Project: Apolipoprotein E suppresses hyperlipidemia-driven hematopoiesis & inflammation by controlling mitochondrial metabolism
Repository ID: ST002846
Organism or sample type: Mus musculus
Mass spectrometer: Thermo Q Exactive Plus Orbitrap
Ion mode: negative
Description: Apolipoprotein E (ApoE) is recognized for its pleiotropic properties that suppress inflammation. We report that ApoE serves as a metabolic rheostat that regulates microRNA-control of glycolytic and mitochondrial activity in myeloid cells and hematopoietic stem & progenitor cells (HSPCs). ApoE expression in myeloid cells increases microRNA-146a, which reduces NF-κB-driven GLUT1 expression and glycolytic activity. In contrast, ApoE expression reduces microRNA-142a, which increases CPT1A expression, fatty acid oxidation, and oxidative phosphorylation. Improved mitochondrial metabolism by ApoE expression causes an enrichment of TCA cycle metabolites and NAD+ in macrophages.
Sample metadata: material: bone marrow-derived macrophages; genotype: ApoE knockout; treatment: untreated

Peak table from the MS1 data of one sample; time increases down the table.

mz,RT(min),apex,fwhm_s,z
276.915,8.05,9.8e4,12,-
105.046,8.05,9.3e4,84,-
236.971,8.05,9.1e4,24,-
222.098,8.05,7.9e4,8,-
158.046,8.05,7.8e4,8,-
253.827,8.05,7.1e4,20,-
211.083,8.05,6.8e4,10,-
245.067,8.05,6.7e4,39,-
174.829,8.05,6.6e4,10,-
273.038,8.05,6.4e4,15,-
365.896,8.05,6.4e4,9,-
196.073,8.05,6.3e4,9,-
301.863,8.05,6.2e4,14,-
256.822,8.05,6.1e4,19,-
258.819,8.05,6.1e4,19,-
138.860,8.05,5.1e4,20,-
297.869,8.08,2.0e5,20,-
230.047,8.08,1.7e5,14,-
299.007,8.08,1.4e5,17,-
206.002,8.08,8.7e4,10,-
273.057,8.08,8.2e4,25,-
263.890,8.08,7.0e4,17,-
136.007,8.08,6.4e4,9,-
174.008,8.08,6.3e4,42,-
119.070,8.08,4.6e4,27,-
204.043,8.08,4.3e4,7,-
137.036,8.11,4.5e5,17,-
223.020,8.11,2.9e5,56,-
150.040,8.11,2.4e5,15,-
213.017,8.11,1.3e5,37,-
261.892,8.11,1.0e5,17,-
122.976,8.11,8.3e4,24,-
278.912,8.11,8.1e4,9,-
219.846,8.11,6.5e4,15,-
184.021,8.11,6.4e4,10,-
221.976,8.11,6.0e4,12,-
212.928,8.11,5.3e4,25,-
191.056,8.14,2.1e5,20,-
92.026,8.14,1.5e5,104,-
246.021,8.14,1.2e5,14,-
326.125,8.14,1.2e5,19,-
221.082,8.14,6.7e4,7,-
193.036,8.14,6.5e4,9,-
244.032,8.14,6.1e4,17,-
159.030,8.14,4.8e4,12,-
144.030,8.17,9.1e5,9,-
116.929,8.17,7.3e5,51,-
126.020,8.17,7.0e5,9,-
173.026,8.17,6.8e5,7,-
215.129,8.17,5.1e5,14,-
157.012,8.17,3.7e5,7,-
132.967,8.17,2.2e5,9,-
110.985,8.17,2.1e5,7,-
191.035,8.17,1.5e5,10,-
237.090,8.17,1.4e5,7,-
172.986,8.17,1.4e5,5,-
147.045,8.17,7.5e4,7,-
167.878,8.17,7.1e4,67,-
278.011,8.17,5.6e4,37,-
239.129,8.17,5.0e4,27,-
237.953,8.17,4.1e4,15,-
181.014,8.19,2.8e5,9,-
72.993,8.19,1.7e5,42,-
176.093,8.19,1.4e5,12,-
213.077,8.19,1.1e5,10,-
82.030,8.19,1.1e5,52,-
116.935,8.19,9.9e4,61,-
113.061,8.19,9.1e4,12,-
134.976,8.19,9.1e4,10,-
117.929,8.19,9.1e4,44,-
179.997,8.19,8.8e4,7,-
230.031,8.19,7.7e4,22,-
255.088,8.19,7.7e4,10,-
156.984,8.19,7.5e4,42,-
163.024,8.19,7.1e4,39,-
319.140,8.19,3.8e4,9,-
65.014,8.22,9.8e5,30,-
123.902,8.22,8.9e5,66,-
171.067,8.22,6.0e5,9,-
201.077,8.22,5.6e5,12,1
173.046,8.22,5.4e5,7,-
175.025,8.22,2.7e5,10,-
215.056,8.22,2.4e5,7,-
169.877,8.22,8.2e4,27,-
289.093,8.22,6.5e4,14,-
247.083,8.22,6.0e4,7,-
97.041,8.22,5.0e4,34,-
209.049,8.22,4.4e4,15,-
140.035,8.22,4.3e4,24,-
126.905,8.25,4.7e5,46,-
187.061,8.25,4.0e5,10,-
203.056,8.25,3.7e5,9,-
135.971,8.25,3.0e5,52,-
207.030,8.25,2.5e5,9,-
114.936,8.25,1.9e5,37,-
94.981,8.25,1.6e5,66,-
167.837,8.25,1.4e5,24,-
99.045,8.25,1.3e5,9,-
319.008,8.25,7.3e4,39,-
100.004,8.25,7.3e4,54,-
275.113,8.25,6.7e4,14,-
103.004,8.25,5.8e4,22,-
199.009,8.25,4.8e4,22,-
116.918,8.25,4.1e4,14,-
151.040,8.25,3.8e4,10,-
283.029,8.28,1.2e5,27,-
205.053,8.28,8.3e4,15,-
181.035,8.28,6.6e4,41,-
171.139,8.28,4.9e4,25,-
65.014,8.31,1.0e6,17,-
214.947,8.31,9.8e4,22,-
366.110,8.31,6.2e4,10,-
61.020,8.31,6.1e4,27,-
118.041,8.31,5.8e4,37,-
253.217,8.31,5.3e4,79,-
120.057,8.31,5.2e4,46,-
215.044,8.34,3.9e5,20,-
232.010,8.34,1.0e5,27,-
197.049,8.34,9.0e4,35,-
215.361,8.34,7.4e4,15,-
141.024,8.34,7.0e4,46,-
214.703,8.34,5.4e4,13,-
155.008,8.34,4.3e4,25,-
222.098,8.34,3.6e4,8,-
113.024,8.36,6.3e5,20,1
215.042,8.36,3.3e5,18,-
367.106,8.36,1.8e5,15,-
215.047,8.36,1.5e5,20,-
215.117,8.36,1.2e5,20,-
215.150,8.36,9.4e4,22,-
109.041,8.36,5.3e4,34,-
214.386,8.36,4.1e4,8,-
217.116,8.36,3.7e4,7,-
261.059,8.36,3.4e4,8,-
71.014,8.39,6.4e5,22,-
143.035,8.39,5.7e5,24,1
242.052,8.39,4.7e5,19,1
239.077,8.39,4.2e5,15,-
156.001,8.39,3.6e5,64,-
133.052,8.39,2.2e5,44,-
124.040,8.39,2.1e5,64,-
116.066,8.39,9.9e4,12,-
125.025,8.39,9.2e4,27,-
194.046,8.39,7.9e4,19,-
195.087,8.39,7.8e4,44,-
302.055,8.39,7.2e4,44,-
100.040,8.39,5.6e4,39,-
166.015,8.39,5.1e4,15,-
215.684,8.39,5.0e4,17,-
141.026,8.39,4.3e4,34,-
241.217,8.39,4.2e4,22,-
181.070,8.42,9.4e5,17,-
215.024,8.42,3.4e5,20,-
136.991,8.42,2.3e5,62,-
360.130,8.42,2.2e5,12,-
141.012,8.42,1.8e5,27,-
141.011,8.42,1.8e5,64,-
210.004,8.42,1.8e5,22,-
253.999,8.42,1.3e5,15,-
217.019,8.42,1.1e5,22,-
277.033,8.42,1.1e5,57,-
215.019,8.42,1.1e5,20,-
201.041,8.42,1.0e5,15,-
299.098,8.42,7.0e4,8,-
215.147,8.42,6.9e4,15,-
142.041,8.42,6.0e4,69,-
140.955,8.42,6.0e4,41,-
223.798,8.42,4.9e4,17,-
337.054,8.42,4.6e4,13,-
255.072,8.45,3.5e5,12,-
116.067,8.45,2.3e5,7,-
296.135,8.45,1.7e5,10,-
248.973,8.45,1.4e5,74,-
127.897,8.45,1.2e5,69,-
146.082,8.45,9.5e4,17,-
148.965,8.45,9.1e4,10,-
255.996,8.45,6.0e4,12,-
141.078,8.45,5.4e4,46,-
120.020,8.45,5.0e4,39,-
141.191,8.45,4.7e4,20,-
157.014,8.45,4.6e4,15,-
163.076,8.45,4.4e4,10,-
132.030,8.45,4.0e4,17,-
115.941,8.45,3.9e4,12,-
276.932,8.45,3.8e4,17,-
269.088,8.48,2.0e5,15,-
238.025,8.48,1.2e5,15,-
324.094,8.48,8.7e4,13,-
95.025,8.48,5.6e4,41,-
323.107,8.48,5.0e4,8,-
260.023,8.48,4.4e4,12,-
136.040,8.48,3.9e4,25,-
278.044,8.50,3.3e5,15,1
262.070,8.50,2.9e5,15,-
276.054,8.50,2.2e5,17,-
116.026,8.50,1.5e5,15,-
116.105,8.50,9.6e4,18,-
116.058,8.50,6.1e4,10,-
350.110,8.50,5.8e4,12,-
213.077,8.50,4.9e4,23,-
89.015,8.50,4.1e4,7,-
211.008,8.50,4.0e4,12,-
329.065,8.50,3.6e4,19,-
140.998,8.50,3.5e4,8,-
102.028,8.50,3.3e4,15,-
198.075,8.53,6.5e5,15,1
172.958,8.53,3.8e5,42,-
116.067,8.53,2.9e5,15,-
116.068,8.53,2.8e5,15,-
202.026,8.53,1.3e5,35,-
117.069,8.53,1.1e5,17,-
185.013,8.53,8.4e4,29,-
180.075,8.53,7.0e4,12,-
140.971,8.53,6.6e4,47,-
176.028,8.53,5.1e4,10,-
125.001,8.53,5.1e4,7,-
116.330,8.53,4.7e4,15,-
273.171,8.53,3.7e4,18,-
214.049,8.56,4.1e5,15,-
212.060,8.56,3.0e5,15,-
229.108,8.56,2.3e5,15,-
174.031,8.56,1.3e5,15,-
274.061,8.56,1.3e5,17,-
190.004,8.56,9.8e4,13,-
209.049,8.56,8.1e4,8,-
254.107,8.56,7.0e4,15,-
60.020,8.56,6.0e4,8,-
277.096,8.56,4.1e4,10,-
218.022,8.56,3.9e4,13,-
250.982,8.59,4.5e5,18,-
116.075,8.59,1.8e5,15,-
232.925,8.59,1.1e5,23,-
197.013,8.59,8.9e4,42,-
257.055,8.59,8.3e4,10,-
237.077,8.59,7.0e4,10,-
227.059,8.59,5.9e4,10,-
212.928,8.59,5.3e4,7,-
154.948,8.59,4.9e4,29,-
211.001,8.59,4.7e4,8,-
331.062,8.59,4.5e4,13,-
313.052,8.59,4.5e4,13,-
122.000,8.59,4.2e4,18,-
88.852,8.59,4.0e4,8,-
101.061,8.62,5.4e5,8,-
245.043,8.62,5.3e5,15,-
127.040,8.62,3.2e5,8,-
181.966,8.62,3.2e5,15,-
286.912,8.62,2.9e5,15,-
252.979,8.62,2.0e5,17,-
247.040,8.62,1.6e5,18,-
288.909,8.62,1.5e5,13,-
179.997,8.62,1.1e5,17,-
268.901,8.62,8.5e4,12,-
174.077,8.62,5.7e4,12,-
336.899,8.62,4.8e4,29,-
173.958,8.62,4.7e4,29,-
287.911,8.62,4.6e4,10,-
96.009,8.62,4.2e4,13,-
159.066,8.64,1.0e6,8,-
88.004,8.64,4.1e5,20,-
79.957,8.64,3.4e5,7,-
183.963,8.64,1.1e5,13,-
251.981,8.64,3.8e4,15,-
173.046,8.67,3.4e5,10,-
147.030,8.67,1.2e5,12,-
328.117,8.67,9.0e4,12,-
125.000,8.67,6.6e4,29,-
275.054,8.67,6.2e4,7,-
89.048,8.67,5.3e4,22,-
73.030,8.70,8.8e5,10,-
297.973,8.70,7.1e5,13,-
292.140,8.70,4.5e5,18,-
190.015,8.70,1.6e5,12,-
215.056,8.70,1.5e5,17,-
263.097,8.70,1.4e5,8,-
326.110,8.70,1.1e5,20,-
198.008,8.70,9.2e4,15,-
166.029,8.70,8.3e4,15,-
136.049,8.70,5.7e4,13,-
123.969,8.73,5.9e5,8,-
74.025,8.73,4.4e5,22,-
124.000,8.73,3.4e5,15,-
191.056,8.73,2.1e5,30,-
344.048,8.73,1.5e5,12,-
417.155,8.73,1.2e5,12,-
104.035,8.73,1.1e5,12,-
191.093,8.73,1.0e5,17,-
379.977,8.73,1.0e5,12,-
185.046,8.73,8.9e4,32,-
124.108,8.73,8.8e4,18,-
302.001,8.76,1.0e6,12,-
221.082,8.76,6.2e5,10,1
237.040,8.76,6.0e5,7,-
128.029,8.76,4.6e5,10,-
123.958,8.76,4.2e5,15,-
231.087,8.76,3.9e5,10,-
127.995,8.76,3.8e5,12,-
127.983,8.76,3.7e5,8,-
103.004,8.76,2.8e5,7,-
243.124,8.76,2.4e5,8,-
275.088,8.76,2.4e5,7,-
91.030,8.76,2.1e5,89,-
128.026,8.76,2.0e5,10,-
213.040,8.76,1.7e5,10,-
537.007,8.76,1.5e5,12,-
203.056,8.76,1.3e5,15,-
106.981,8.76,1.3e5,12,-
207.030,8.76,1.2e5,8,-
374.037,8.76,9.0e4,8,-
328.125,8.76,8.3e4,10,-
169.062,8.76,7.6e4,12,-
185.994,8.76,7.6e4,7,-
124.652,8.76,6.5e4,12,-
271.004,8.78,1.0e6,15,-
224.023,8.78,8.3e5,10,-
124.045,8.78,7.9e5,13,-
164.012,8.78,7.6e5,8,-
125.004,8.78,7.1e5,15,-
210.038,8.78,6.9e5,12,1
129.032,8.78,6.2e5,10,-
124.151,8.78,5.1e5,12,-
217.072,8.78,4.7e5,8,-
227.961,8.78,4.1e5,8,-
123.863,8.78,3.8e5,12,-
338.110,8.78,3.6e5,10,1
499.051,8.78,3.6e5,8,-
127.737,8.78,3.4e5,10,-
281.997,8.78,3.2e5,13,-
253.050,8.78,2.8e5,8,-
166.009,8.78,2.5e5,8,-
199.073,8.78,1.7e5,8,-
216.015,8.78,1.7e5,10,-
202.109,8.78,1.6e5,20,-
273.098,8.78,1.5e5,7,-
273.000,8.78,1.3e5,13,-
248.060,8.78,1.2e5,8,-
284.036,8.78,1.2e5,12,-
123.865,8.78,1.1e5,15,-
279.060,8.78,1.1e5,7,-
124.018,8.78,1.0e5,17,-
305.125,8.78,9.2e4,7,-
624.070,8.78,8.7e4,7,-
286.025,8.78,8.7e4,7,-
231.124,8.78,6.7e4,20,-
123.367,8.78,6.5e4,13,-
221.004,8.78,5.9e4,8,-
360.911,8.78,4.8e4,12,-
186.114,8.78,4.5e4,20,-
290.088,8.81,5.9e5,12,1
123.956,8.81,5.3e5,8,-
123.971,8.81,5.3e5,13,-
124.057,8.81,4.6e5,8,-
189.077,8.81,4.6e5,8,-
127.982,8.81,4.4e5,8,-
124.023,8.81,4.1e5,15,-
135.045,8.81,3.5e5,104,-
123.993,8.81,3.5e5,17,-
370.074,8.81,3.3e5,10,-
334.097,8.81,3.3e5,12,-
275.032,8.81,3.0e5,10,-
124.294,8.81,2.9e5,17,-
128.336,8.81,2.3e5,10,-
219.007,8.81,1.6e5,8,-
223.061,8.81,1.6e5,8,-
256.236,8.81,1.5e5,24,-
433.975,8.81,1.2e5,13,-
521.033,8.81,1.0e5,7,-
123.978,8.81,9.7e4,13,-
299.969,8.81,7.8e4,13,-
241.218,8.81,6.1e4,17,-
141.063,8.81,5.5e4,25,-
140.036,8.81,4.4e4,24,-
226.012,8.84,9.9e5,12,-
291.006,8.84,6.2e5,12,-
124.292,8.84,3.1e5,12,-
125.900,8.84,1.8e5,8,-
163.077,8.84,1.5e5,10,-
411.993,8.84,1.4e5,10,-
368.982,8.84,1.4e5,13,-
128.018,8.84,1.4e5,13,-
372.070,8.84,1.1e5,10,-
235.974,8.84,1.0e5,37,-
228.010,8.84,9.5e4,12,-
266.019,8.84,9.3e4,15,-
612.922,8.84,7.8e4,10,-
368.102,8.84,7.0e4,8,-
180.034,8.84,6.9e4,12,-
303.233,8.84,4.6e4,15,-
124.058,8.87,5.6e5,17,-
123.723,8.87,4.5e5,13,-
123.991,8.87,3.1e5,10,-
199.937,8.87,3.0e5,10,-
449.949,8.87,3.0e5,7,-
366.046,8.87,1.9e5,7,-
262.042,8.87,1.5e5,7,-
201.968,8.87,1.3e5,8,-
187.073,8.87,1.2e5,7,-
193.072,8.87,6.8e4,27,-
227.202,8.87,6.6e4,47,-
197.940,8.90,8.5e5,10,-
